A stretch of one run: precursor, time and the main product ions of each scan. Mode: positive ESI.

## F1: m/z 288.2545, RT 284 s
mz,intensity
286.291,100
109.065,65
241.260,40
240.233,34
120.999,32
114.871,32
133.109,31
220.077,29
128.061,28
140.110,28
106.087,27
241.233,27
207.239,26
161.137,26
282.937,26
110.069,25
186.983,25
223.138,25

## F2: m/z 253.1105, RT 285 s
mz,intensity
235.170,100
210.073,88
178.132,86
149.137,79
95.082,77
131.085,76
236.140,70
126.058,68
166.981,67
233.156,67
197.996,65
204.077,62
219.199,61
177.071,58
177.124,56
224.946,56
211.035,53
102.905,52

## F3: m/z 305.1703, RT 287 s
mz,intensity
213.119,100
210.091,90
295.150,88
200.088,82
245.972,78
223.019,76
289.069,76
262.154,75
111.044,73
163.078,72
186.089,72
184.094,70
207.044,70
245.080,67
167.110,66
124.985,64
138.059,64
181.122,63

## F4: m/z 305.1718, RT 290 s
mz,intensity
305.173,100
220.116,54
241.139,52
252.140,49
293.123,46
285.187,45
184.140,44
156.975,43
169.076,43
267.178,42
287.798,41
165.094,40
269.150,40
155.046,35
289.185,35
171.009,34
253.105,33
284.247,33

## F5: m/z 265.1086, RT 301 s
mz,intensity
197.014,100
187.087,98
263.134,98
184.091,94
263.157,94
205.096,88
213.127,80
219.098,80
134.103,78
191.121,68
249.153,68
222.185,66
213.162,62
151.866,46
247.197,30

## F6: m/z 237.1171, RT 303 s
mz,intensity
137.062,100
175.109,87
113.027,84
235.123,84
89.065,80
153.093,79
196.113,75
76.880,73
149.127,71
221.186,68
209.215,64
167.105,61
220.181,54
169.975,32

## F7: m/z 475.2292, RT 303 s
mz,intensity
446.916,100
473.346,97
305.128,95
438.292,93
473.288,88
369.292,86
208.105,84
76.043,83
219.113,83
367.314,83
183.118,79
391.224,79
458.299,79
137.142,78
183.096,78
429.310,78
134.895,76
187.130,76

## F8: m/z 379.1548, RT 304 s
mz,intensity
171.140,100
377.183,98
279.024,50
237.132,49
145.101,44
315.706,43
368.206,43
211.090,42
361.229,42
305.173,41
172.141,39
339.181,39
271.191,38
219.123,37
366.190,37
182.066,36
301.202,36
372.182,36

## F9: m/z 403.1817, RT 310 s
mz,intensity
171.138,100
401.261,100
401.213,97
323.214,84
110.900,76
392.761,74
153.181,69
391.232,69
139.118,61
400.210,60
142.852,58
309.189,57
388.234,56
170.926,55
238.157,55
400.716,53
222.117,52
235.145,52

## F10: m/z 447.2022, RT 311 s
mz,intensity
171.139,100
445.240,62
444.773,36
133.087,35
445.282,26
177.113,21
436.272,20
144.076,17
232.054,16
267.172,16
122.010,16
365.269,16
444.251,16
128.169,15
349.194,15
356.927,15
191.109,15
211.973,14

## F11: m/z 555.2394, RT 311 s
mz,intensity
171.136,100
117.091,87
514.176,72
303.198,66
553.328,66
512.345,64
552.830,63
295.817,62
296.153,60
419.218,60
535.332,58
239.095,56
143.116,55
251.130,55
247.200,54
553.498,54
522.296,53
525.264,53

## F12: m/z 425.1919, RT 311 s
mz,intensity
423.231,100
171.139,71
423.315,46
158.959,35
207.976,35
303.160,35
396.703,35
351.205,34
368.383,33
422.772,33
283.175,32
378.660,31
276.156,30
311.213,30
143.078,29
263.134,29
251.130,29
315.183,29

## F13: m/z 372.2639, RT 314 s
mz,intensity
268.264,100
253.218,55
269.266,32
352.725,22
175.125,19
299.133,18
331.054,18
143.035,17
121.046,17
95.083,16
227.031,16
237.154,16
242.895,16
275.132,16
153.122,16
260.125,16
89.025,15
233.086,15

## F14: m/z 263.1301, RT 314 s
mz,intensity
261.120,100
208.122,52
217.109,41
205.156,38
96.999,37
199.124,37
117.016,36
147.114,33
148.994,33
131.003,31
227.169,31
153.051,29
158.102,28
121.061,26
179.103,26
205.130,24
235.114,13
256.182,5

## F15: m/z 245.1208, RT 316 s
mz,intensity
215.155,100
205.143,82
167.095,81
208.128,81
98.976,79
209.157,72
116.000,70
201.097,69
104.051,66
185.151,58
226.091,58
162.933,55
114.999,52
183.112,49
214.143,45
225.143,12
120.873,9

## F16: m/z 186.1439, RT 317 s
mz,intensity
142.125,100
143.118,100
144.125,93
99.062,89
128.107,82
111.982,79
145.958,75
126.942,67
114.087,61
143.996,61
145.101,54
162.002,51
140.103,49
129.951,42
128.902,28
129.108,12

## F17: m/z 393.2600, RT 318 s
mz,intensity
391.210,100
129.095,55
191.077,54
282.174,50
205.886,47
268.266,47
290.246,47
377.963,47
212.115,44
309.163,42
149.025,41
290.112,40
261.069,38
283.108,38
384.163,38
295.677,37
335.297,37
165.130,36

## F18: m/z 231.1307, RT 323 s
mz,intensity
185.118,100
203.129,65
139.078,35
111.089,30
155.064,30
163.017,26
93.076,26
231.134,25
126.042,25
89.942,23
127.070,22
175.036,22
158.122,21
168.009,21
172.084,21
186.114,20
209.126,20
92.023,19

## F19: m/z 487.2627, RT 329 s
mz,intensity
445.280,100
376.847,84
485.285,77
122.852,71
437.240,71
105.069,70
131.083,68
326.062,68
467.258,68
385.741,67
331.232,64
413.279,64
485.373,64
99.042,63
298.147,63
391.190,60
431.074,60
335.026,59

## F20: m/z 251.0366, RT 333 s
mz,intensity
128.955,100
89.969,83
207.128,83
173.130,81
175.147,72
195.109,72
249.145,70
203.078,69
217.197,65
213.055,63
249.182,57
231.213,56
193.104,39
152.825,9

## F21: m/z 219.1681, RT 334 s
mz,intensity
217.104,100
174.100,35
204.092,34
87.985,31
190.121,31
145.121,31
190.096,30
131.008,29
141.097,28
182.053,27
190.006,27
217.142,25
147.081,24
178.981,24
103.075,17
95.089,12
195.098,8

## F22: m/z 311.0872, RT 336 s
mz,intensity
309.205,100
142.937,80
293.226,60
289.158,49
273.139,48
263.203,44
169.146,43
263.174,43
296.300,42
175.033,41
141.085,40
291.147,40
294.217,40
161.001,39
181.125,39
239.878,39
309.164,39
201.131,38

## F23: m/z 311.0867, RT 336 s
mz,intensity
142.938,100
309.203,54
293.208,30
291.198,29
269.134,25
275.208,24
298.707,23
268.136,23
235.157,22
207.145,22
163.074,21
121.857,21
103.089,20
309.126,20
249.135,20
273.191,20
195.137,20
292.201,20

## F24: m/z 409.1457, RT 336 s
mz,intensity
407.236,100
268.263,63
251.124,62
178.994,61
351.168,56
219.928,51
152.080,50
330.171,50
389.260,50
396.699,50
311.123,49
363.287,49
366.183,47
227.125,46
394.159,46
105.071,45
189.044,45
249.141,45

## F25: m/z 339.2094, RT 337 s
mz,intensity
337.107,100
337.073,51
337.233,36
225.108,27
321.264,24
277.242,23
278.177,23
237.139,23
151.117,20
281.059,20
303.153,20
179.103,20
299.165,19
145.068,19
221.113,19
281.163,19
323.229,19
153.083,18

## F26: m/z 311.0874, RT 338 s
mz,intensity
309.175,100
142.938,87
268.123,63
302.232,62
149.098,51
219.252,45
78.040,43
228.892,40
102.938,38
187.112,38
293.210,38
296.294,36
111.887,35
211.169,34
249.229,33
199.096,31
199.130,31
295.221,30

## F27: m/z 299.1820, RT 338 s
mz,intensity
284.293,100
209.114,39
266.286,35
142.156,27
191.110,26
284.057,23
253.192,23
269.961,22
217.197,22
93.062,21
251.052,20
150.094,20
257.249,20
221.018,19
253.248,19
281.052,19
224.094,18
227.227,18

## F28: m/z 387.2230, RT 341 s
mz,intensity
291.718,100
351.236,90
326.016,86
370.948,84
326.317,83
199.175,79
325.111,79
364.149,75
293.165,68
309.136,65
282.275,63
323.130,63
346.148,63
336.713,60
324.336,59
325.193,59
347.297,57
377.167,56

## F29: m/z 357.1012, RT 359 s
mz,intensity
355.153,100
296.296,77
355.189,58
311.236,51
336.699,51
269.247,44
301.804,41
338.345,40
299.944,39
199.192,37
275.205,36
304.760,35
355.215,35
296.195,34
321.322,34
208.083,33
282.269,32
283.296,32

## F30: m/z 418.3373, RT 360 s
mz,intensity
356.352,100
225.189,48
234.167,44
313.321,44
279.231,40
233.151,40
243.026,38
357.357,37
183.172,37
325.276,37
388.232,37
397.664,37
339.817,35
109.102,33
401.379,33
193.155,33
358.359,33
239.154,32

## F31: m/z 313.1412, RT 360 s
mz,intensity
250.170,100
177.138,93
258.133,93
248.040,90
311.225,85
311.168,84
258.229,80
207.208,69
104.062,67
159.103,67
311.253,66
151.034,64
252.169,64
253.141,62
105.071,61
270.197,59
231.207,57
191.050,56

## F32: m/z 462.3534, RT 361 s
mz,intensity
313.328,100
460.397,82
235.141,81
315.223,81
305.696,78
118.931,77
312.323,77
259.058,66
210.120,65
344.163,65
232.128,62
215.053,61
251.165,61
395.231,61
429.691,61
265.170,59
401.164,58
452.819,58

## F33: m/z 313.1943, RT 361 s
mz,intensity
313.195,100
106.089,73
265.264,73
307.721,67
169.004,65
119.995,62
149.057,62
273.146,62
244.135,59
291.817,55
147.942,53
185.025,53
258.197,47
226.178,46
239.160,46
259.218,46
257.187,45
243.206,44

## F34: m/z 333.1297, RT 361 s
mz,intensity
253.214,100
289.156,51
313.186,47
129.057,43
105.073,38
331.334,37
304.229,34
260.222,31
254.216,28
273.008,27
331.189,14
235.967,12
253.293,6

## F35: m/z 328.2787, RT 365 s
mz,intensity
310.311,100
289.186,37
311.315,34
95.086,26
123.078,25
312.325,25
280.304,25
268.153,24
285.189,24
289.150,23
173.874,23
203.129,21
326.264,21
141.095,20
317.694,20
180.093,20
137.992,19
115.055,19

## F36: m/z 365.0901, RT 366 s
mz,intensity
299.155,100
238.124,81
262.187,81
363.222,81
357.218,70
213.053,63
327.205,63
117.033,59
251.087,59
197.046,56
239.062,56
300.164,54
325.172,54
309.189,51
363.166,49
322.307,47
98.937,46
267.160,45

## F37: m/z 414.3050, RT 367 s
mz,intensity
357.155,100
371.170,96
361.727,84
382.684,84
374.082,80
386.219,80
262.958,79
135.009,77
141.142,76
295.267,76
132.102,74
250.192,69
273.175,69
384.048,66
384.344,66
252.182,61
205.961,60
119.086,59

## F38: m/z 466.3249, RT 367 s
mz,intensity
464.266,100
283.156,98
464.218,96
441.094,89
121.077,88
313.223,88
307.183,84
422.130,82
98.066,79
395.290,79
227.056,77
177.059,75
265.176,75
335.240,75
152.080,74
257.069,74
291.015,74
384.169,72

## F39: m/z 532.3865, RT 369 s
mz,intensity
529.668,100
529.956,95
199.132,92
510.305,92
511.038,90
496.304,87
528.505,87
418.967,84
131.068,82
339.186,81
323.269,79
382.380,79
479.935,79
529.301,79
396.689,77
430.959,77
102.070,76
160.146,76

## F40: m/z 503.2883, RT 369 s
mz,intensity
192.111,100
501.319,92
499.942,83
500.289,82
346.968,76
371.176,76
190.012,75
236.962,75
501.090,75
473.262,74
261.157,72
455.135,72
233.224,69
438.977,69
323.180,68
211.166,67
314.051,64
240.927,62

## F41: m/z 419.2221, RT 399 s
mz,intensity
416.376,100
132.100,94
417.380,71
397.899,62
380.247,58
306.176,53
387.249,51
155.097,49
327.891,47
395.232,47
150.116,46
319.997,45
355.014,45
247.918,44
265.144,43
213.914,42
133.041,41
241.200,41

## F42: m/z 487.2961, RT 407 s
mz,intensity
133.088,100
484.766,64
188.111,61
428.736,61
280.824,58
452.300,56
309.232,54
461.270,53
467.329,52
377.212,51
352.742,50
414.172,50
453.295,50
485.292,50
177.113,49
205.240,49
459.306,48
127.149,47

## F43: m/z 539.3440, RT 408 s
mz,intensity
133.084,100
177.111,74
254.140,62
371.226,49
155.101,42
255.234,37
146.091,36
199.131,36
232.129,36
120.048,35
221.140,32
439.250,32
536.294,32
243.147,31
227.150,31
124.082,30
517.293,30
201.132,29

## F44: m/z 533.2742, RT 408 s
mz,intensity
531.386,100
531.320,11
283.265,7
497.809,5
530.338,5
168.105,5
508.778,5
102.066,4
133.086,4
495.277,4
235.284,4
124.078,4
177.121,4
250.810,4
144.075,4
489.315,4
517.773,4
146.094,4

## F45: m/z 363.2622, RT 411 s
mz,intensity
195.122,100
133.088,43
257.247,41
216.138,29
319.282,29
139.035,28
151.103,28
169.195,27
361.395,26
250.086,23
213.228,22
298.977,22
134.081,22
236.109,22
177.112,21
326.384,20
111.113,19
135.113,19

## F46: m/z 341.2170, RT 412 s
mz,intensity
270.980,100
336.032,96
226.167,94
294.210,88
115.923,85
172.066,79
339.334,79
275.203,77
323.249,77
157.171,75
283.150,75
166.792,67
325.209,67
209.758,56
295.187,56
140.852,40
329.050,40
193.152,31

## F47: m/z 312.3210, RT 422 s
mz,intensity
292.720,100
280.887,89
310.247,89
135.037,85
191.855,84
267.151,80
293.094,76
100.991,75
271.259,75
229.791,69
149.092,64
176.028,64
177.007,64
134.998,62
162.097,60
293.142,58
223.943,55
246.133,55

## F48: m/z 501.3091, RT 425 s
mz,intensity
177.118,100
256.159,94
488.489,89
254.203,84
385.091,82
315.213,81
377.212,79
117.090,77
436.352,77
216.923,76
309.228,76
97.099,74
346.987,71
347.169,71
499.421,71
375.197,69
426.296,69
445.802,69

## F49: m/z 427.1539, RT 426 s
mz,intensity
286.856,100
422.827,100
135.007,97
169.026,97
386.185,93
425.360,93
199.134,85
155.097,83
188.130,83
311.321,80
322.913,75
324.320,75
374.030,75
202.872,73
233.176,71
311.291,71
149.102,70
261.126,70

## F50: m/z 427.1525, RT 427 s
mz,intensity
347.254,100
311.291,95
424.371,79
265.151,78
275.107,67
255.228,60
359.245,60
408.332,53
408.364,51
330.228,47
425.253,47
110.855,45
324.321,44
385.185,41
386.224,41
325.331,36
189.168,34
156.969,30

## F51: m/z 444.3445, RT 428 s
mz,intensity
311.295,100
444.342,32
117.847,18
325.320,18
329.089,17
312.292,17
421.249,17
441.254,16
168.858,15
196.140,15
119.032,14
433.256,14
442.271,14
317.198,13
303.294,13
189.056,12
389.265,12
427.336,11

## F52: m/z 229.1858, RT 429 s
mz,intensity
159.136,100
197.128,100
76.945,88
191.186,82
209.196,80
197.106,75
195.121,74
103.076,72
114.959,69
121.099,68
173.157,68
227.147,68
117.090,63
154.073,55
101.055,43
211.271,31
128.951,26
157.846,26

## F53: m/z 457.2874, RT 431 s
mz,intensity
166.102,100
352.353,91
323.919,86
227.964,81
430.353,81
320.760,79
419.356,79
237.150,78
318.157,78
353.374,74
396.369,74
391.283,72
183.074,69
349.684,67
440.365,65
375.190,62
454.681,60
365.067,59

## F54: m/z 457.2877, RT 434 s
mz,intensity
455.313,100
423.302,84
353.352,82
143.892,81
256.069,76
303.076,76
455.337,76
234.125,75
269.188,75
413.257,67
421.780,67
412.182,63
455.251,63
399.354,61
277.158,60
123.080,58
222.086,55
333.229,54

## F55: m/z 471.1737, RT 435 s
mz,intensity
142.940,100
409.950,71
436.277,70
301.097,69
374.707,66
347.260,61
141.072,60
338.312,60
342.885,57
403.081,57
166.092,56
300.317,55
469.370,53
303.100,51
367.271,51
465.215,51
469.272,49
468.298,48

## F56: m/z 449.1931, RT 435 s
mz,intensity
369.299,100
370.301,33
159.116,14
446.251,13
369.357,13
449.190,12
177.112,12
215.185,12
415.769,11
271.747,11
254.191,10
360.877,10
362.137,10
433.326,10
366.318,10
303.835,10
370.248,9
114.880,9

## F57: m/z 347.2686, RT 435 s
mz,intensity
345.075,100
126.995,90
345.255,81
311.005,76
328.332,73
151.097,72
89.869,70
325.055,67
133.081,66
139.077,64
174.148,61
246.108,61
279.964,48
289.166,48
306.919,46
343.231,46
239.879,42
287.112,40

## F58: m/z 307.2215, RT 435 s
mz,intensity
305.163,100
261.224,70
307.218,54
109.102,43
137.133,41
150.102,41
290.894,39
251.204,38
110.907,37
207.100,33
238.783,31
165.057,30
243.207,26
305.206,26
107.086,24
223.163,23
247.979,21
263.017,21

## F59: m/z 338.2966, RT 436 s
mz,intensity
321.310,100
275.111,84
240.237,75
296.289,70
106.041,69
279.226,69
270.982,67
300.290,67
252.234,66
283.281,66
303.306,64
336.262,64
336.335,63
237.220,61
308.179,61
336.287,61
113.095,60
295.190,60

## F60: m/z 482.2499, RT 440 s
mz,intensity
471.828,100
479.331,74
317.195,68
306.129,54
457.287,54
250.117,52
315.715,52
449.819,47
336.101,45
431.808,45
311.065,44
329.252,44
438.796,44
462.365,43
461.339,42
317.085,41
381.343,41
363.278,40

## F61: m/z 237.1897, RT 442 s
mz,intensity
219.212,100
149.133,47
181.153,28
235.214,28
217.234,23
125.136,20
191.180,20
121.930,19
215.031,19
121.101,17
220.212,6

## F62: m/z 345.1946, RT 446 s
mz,intensity
343.216,100
296.720,75
106.053,54
201.039,54
301.895,54
328.819,53
158.995,52
189.045,51
192.942,48
342.364,43
175.079,42
273.907,39
343.257,37
299.183,36
176.134,23
120.050,18
199.997,17
304.258,16

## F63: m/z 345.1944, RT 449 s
mz,intensity
119.079,100
288.226,90
240.233,85
267.701,85
211.917,80
219.139,78
281.174,70
235.009,65
288.037,60
299.183,60
282.277,47
199.977,42
261.126,37
202.988,33
249.168,23

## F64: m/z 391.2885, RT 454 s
mz,intensity
195.125,100
285.284,91
389.266,79
133.088,64
381.305,51
177.110,49
325.281,49
389.171,48
333.080,43
241.806,40
389.397,40
197.226,39
315.001,38
370.245,36
388.414,36
329.317,35
230.099,33
365.249,33

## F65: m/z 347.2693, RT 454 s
mz,intensity
345.240,100
151.099,39
165.085,37
89.058,35
154.110,30
176.985,28
197.226,28
262.985,26
319.236,25
133.095,24
345.068,24
345.155,22
327.172,22
141.169,18

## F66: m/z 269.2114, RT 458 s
mz,intensity
267.159,100
135.116,47
233.227,39
163.150,37
181.157,34
115.077,32
209.122,31
153.126,30
185.153,30
151.150,29
111.123,29
234.229,28
174.001,27
171.136,27
252.240,27
135.005,26
149.134,25
191.178,25

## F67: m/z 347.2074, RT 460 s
mz,intensity
118.999,100
345.239,99
165.029,78
345.336,78
234.894,73
299.900,70
258.038,67
263.188,67
179.971,57
279.040,57
345.296,55
345.092,54
251.246,49
202.031,48
110.880,42
235.959,30
308.068,25
345.384,21

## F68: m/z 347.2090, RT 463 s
mz,intensity
205.161,100
95.856,94
345.211,91
102.880,85
232.779,85
345.089,77
307.222,75
319.333,68
286.866,66
313.834,55
121.084,53
183.047,42
345.244,40
238.095,32
347.211,26

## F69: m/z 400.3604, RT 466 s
mz,intensity
382.404,100
383.408,21
397.298,16
214.130,15
397.190,14
171.048,13
313.224,13
353.397,13
352.383,12
330.134,12
366.376,12
121.101,11
291.078,11
310.251,11
349.037,11
398.242,11
352.403,10
268.034,10

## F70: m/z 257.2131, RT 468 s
mz,intensity
115.072,100
229.218,93
215.203,87
159.139,86
170.166,84
213.164,82
149.133,80
103.074,75
171.918,60
189.174,58
255.131,49
173.157,40
109.102,36

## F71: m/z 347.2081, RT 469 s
mz,intensity
345.243,100
345.153,27
164.922,25
307.268,25
345.076,25
266.206,25
257.240,24
196.112,20
237.923,19
347.211,18
184.890,17
209.873,17
341.986,17
324.804,16
246.224,14
342.251,12
236.926,6
299.180,5

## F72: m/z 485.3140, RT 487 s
mz,intensity
483.370,100
383.180,60
162.125,59
482.374,59
241.797,58
349.260,53
332.173,51
303.724,50
311.799,48
444.316,47
466.302,46
482.308,46
182.977,45
188.092,43
311.297,43
314.995,43
144.066,42
405.294,42

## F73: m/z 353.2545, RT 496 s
mz,intensity
331.311,100
313.300,65
307.276,40
315.283,34
335.293,34
237.233,33
240.271,32
93.976,30
351.735,29
351.210,29
251.271,26
308.254,25
222.027,24
297.267,24
332.293,24
167.138,23
249.992,23
311.192,23

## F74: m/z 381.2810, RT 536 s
mz,intensity
349.871,100
111.046,98
315.013,98
192.965,88
379.202,84
226.950,78
327.680,57
247.013,53
334.874,43
236.195,27
200.916,18
112.975,10

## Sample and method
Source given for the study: Homo sapiens
Mass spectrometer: maXis
Preparation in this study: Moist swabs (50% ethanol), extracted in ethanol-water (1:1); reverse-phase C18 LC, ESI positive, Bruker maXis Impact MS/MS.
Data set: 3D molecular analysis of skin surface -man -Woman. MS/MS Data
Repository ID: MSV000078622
